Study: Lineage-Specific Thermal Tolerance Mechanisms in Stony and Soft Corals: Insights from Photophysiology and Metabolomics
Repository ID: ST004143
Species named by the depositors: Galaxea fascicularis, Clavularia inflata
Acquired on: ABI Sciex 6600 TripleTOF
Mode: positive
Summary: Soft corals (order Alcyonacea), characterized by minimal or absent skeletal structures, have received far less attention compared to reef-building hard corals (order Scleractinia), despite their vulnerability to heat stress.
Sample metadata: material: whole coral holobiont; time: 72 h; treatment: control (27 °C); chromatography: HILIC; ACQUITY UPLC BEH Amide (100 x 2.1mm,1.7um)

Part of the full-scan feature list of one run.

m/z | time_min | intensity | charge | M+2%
405.151 | 0.79 | 4.6e6 | - | -
346.332 | 0.79 | 4.5e6 | - | -
400.415 | 0.79 | 4.0e6 | - | -
644.495 | 0.79 | 3.5e6 | - | -
772.532 | 0.79 | 2.8e6 | - | -
718.241 | 0.79 | 2.8e6 | - | -
122.097 | 0.79 | 2.5e6 | - | -
150.103 | 0.79 | 2.1e6 | - | -
828.271 | 0.79 | 1.2e6 | - | -
378.167 | 0.80 | 4.6e6 | - | -
826.309 | 0.80 | 3.0e6 | - | -
111.055 | 0.80 | 2.9e6 | - | -
599.369 | 0.80 | 2.6e6 | - | -
370.368 | 0.80 | 2.2e6 | - | -
284.124 | 0.80 | 1.9e6 | - | -
385.273 | 0.80 | 1.7e6 | - | -
148.087 | 0.81 | 3.2e6 | - | -
538.374 | 0.82 | 9.4e6 | - | -
688.521 | 0.82 | 6.8e6 | - | -
438.358 | 0.82 | 5.8e6 | - | -
817.486 | 0.82 | 5.6e6 | 1 | -
616.464 | 0.82 | 4.4e6 | - | -
819.500 | 0.82 | 4.0e6 | - | -
178.109 | 0.82 | 1.5e6 | - | -
107.060 | 0.82 | 1.4e6 | - | -
187.148 | 0.82 | 1.3e6 | - | -
611.466 | 0.83 | 1.3e7 | 1 | -
337.274 | 0.83 | 8.4e6 | - | -
494.384 | 0.83 | 8.0e6 | 1 | -
241.195 | 0.83 | 6.8e6 | - | -
257.190 | 0.83 | 6.4e6 | - | -
239.179 | 0.83 | 4.7e6 | - | -
613.482 | 0.83 | 3.8e6 | - | -
160.087 | 0.83 | 2.8e6 | - | -
187.098 | 0.83 | 2.8e6 | - | -
185.132 | 0.83 | 2.7e6 | - | -
139.098 | 0.83 | 2.5e6 | - | -
176.093 | 0.83 | 2.4e6 | - | -
175.148 | 0.83 | 2.4e6 | - | -
661.488 | 0.83 | 2.2e6 | - | -
121.076 | 0.83 | 2.0e6 | - | -
157.101 | 0.83 | 1.9e6 | - | -
213.164 | 0.83 | 1.5e6 | - | -
301.216 | 0.84 | 8.9e6 | - | -
319.227 | 0.84 | 8.4e6 | - | -
791.471 | 0.84 | 6.8e6 | 1 | -
259.206 | 0.84 | 6.6e6 | - | -
793.485 | 0.84 | 6.1e6 | 1 | -
313.274 | 0.84 | 5.0e6 | - | -
589.425 | 0.84 | 4.6e6 | - | -
138.103 | 0.84 | 2.8e6 | - | -
792.560 | 0.84 | 2.7e6 | - | -
137.060 | 0.84 | 2.3e6 | - | -
587.230 | 0.84 | 1.9e6 | - | -
114.091 | 0.84 | 1.8e6 | - | -
183.117 | 0.84 | 1.6e6 | - | -
527.206 | 0.84 | 1.6e6 | - | -
732.546 | 0.85 | 9.1e6 | - | -
277.216 | 0.85 | 4.0e6 | - | -
469.194 | 0.85 | 3.8e6 | - | -
175.098 | 0.85 | 3.6e6 | - | -
363.228 | 0.85 | 3.4e6 | - | -
723.486 | 0.85 | 3.0e6 | - | -
137.107 | 0.85 | 2.6e6 | - | -
137.082 | 0.85 | 2.5e6 | - | -
177.113 | 0.85 | 2.3e6 | - | -
529.202 | 0.85 | 2.0e6 | - | -
190.109 | 0.85 | 1.9e6 | - | -
164.118 | 0.85 | 1.8e6 | - | -
399.140 | 0.86 | 1.1e7 | - | -
405.276 | 0.86 | 1.0e7 | 1 | -
704.515 | 0.86 | 7.8e6 | - | -
375.289 | 0.86 | 6.2e6 | - | -
98.984 | 0.86 | 5.7e6 | - | -
160.097 | 0.86 | 5.3e6 | - | -
155.010 | 0.86 | 4.8e6 | - | -
409.331 | 0.86 | 4.2e6 | - | -
422.303 | 0.86 | 3.8e6 | - | -
357.129 | 0.86 | 2.8e6 | - | -
357.279 | 0.86 | 2.8e6 | - | -
268.300 | 0.86 | 1.8e6 | - | -
98.097 | 0.86 | 1.6e6 | - | -
249.087 | 0.86 | 1.6e6 | - | -
333.166 | 0.88 | 1.0e7 | - | -
359.294 | 0.88 | 1.0e7 | 1 | -
362.326 | 0.88 | 6.7e6 | 1 | -
284.088 | 0.88 | 6.5e6 | - | -
776.573 | 0.88 | 6.3e6 | - | -
279.232 | 0.88 | 3.1e6 | - | -
615.405 | 0.88 | 3.1e6 | - | -
331.300 | 0.88 | 2.6e6 | - | -
193.061 | 0.88 | 2.3e6 | - | -
417.298 | 0.88 | 2.1e6 | - | -
487.157 | 0.88 | 1.7e6 | - | -
195.138 | 0.88 | 1.6e6 | - | -
393.300 | 0.89 | 9.0e6 | 1 | -
385.124 | 0.89 | 7.0e6 | 1 | -
397.295 | 0.89 | 5.5e6 | - | -
349.310 | 0.89 | 3.3e6 | - | -
254.129 | 0.89 | 2.9e6 | - | -
